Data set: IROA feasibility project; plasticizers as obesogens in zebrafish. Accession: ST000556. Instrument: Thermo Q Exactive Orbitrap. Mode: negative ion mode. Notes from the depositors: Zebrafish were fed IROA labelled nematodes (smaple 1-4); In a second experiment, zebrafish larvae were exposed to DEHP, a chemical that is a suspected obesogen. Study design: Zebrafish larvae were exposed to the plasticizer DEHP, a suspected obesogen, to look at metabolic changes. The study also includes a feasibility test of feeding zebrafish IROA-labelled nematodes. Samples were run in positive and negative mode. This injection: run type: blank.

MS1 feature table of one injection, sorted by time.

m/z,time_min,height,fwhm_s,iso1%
925.383,16.78,2.3e4,28,-
89.024,16.78,1.4e4,3,-
75.008,16.78,5.6e3,1,-
714.844,16.78,5.6e3,5,-
494.912,16.79,1.4e4,72,-
91.030,16.79,1.8e4,7,-
562.896,16.79,1.5e4,60,-
917.347,16.79,1.2e4,19,-
82.971,16.79,1.1e4,8,-
110.010,16.79,1.0e4,8,-
172.868,16.79,7.6e3,23,-
265.951,16.79,5.3e3,4,-
108.031,16.80,7.4e3,5,-
138.987,16.80,5.7e3,6,-
83.036,16.80,1.4e4,28,-
89.024,16.81,1.5e4,9,-
249.964,16.81,8.5e3,29,-
588.895,16.82,1.6e4,32,-
552.868,16.82,1.2e4,25,-
157.012,16.82,9.7e3,9,-
803.195,16.82,6.8e3,5,60
111.007,16.82,4.5e4,12,-
92.007,16.82,3.0e4,7,-
927.376,16.82,1.5e4,29,-
942.368,16.82,1.1e4,15,-
896.558,16.82,6.9e3,3,-
144.992,16.83,1.4e4,27,-
293.177,16.83,9.6e3,24,-
915.347,16.83,9.3e3,17,-
126.905,16.83,8.9e3,16,-
168.031,16.83,8.8e3,4,-
132.032,16.83,7.3e3,1,-
704.817,16.83,6.1e3,2,-
308.917,16.83,2.0e4,42,-
944.362,16.83,1.1e4,9,-
136.015,16.83,6.3e3,4,-
159.043,16.83,5.8e3,1,-
638.827,16.83,5.5e3,4,-
84.990,16.84,1.2e4,21,-
896.571,16.84,7.7e3,5,-
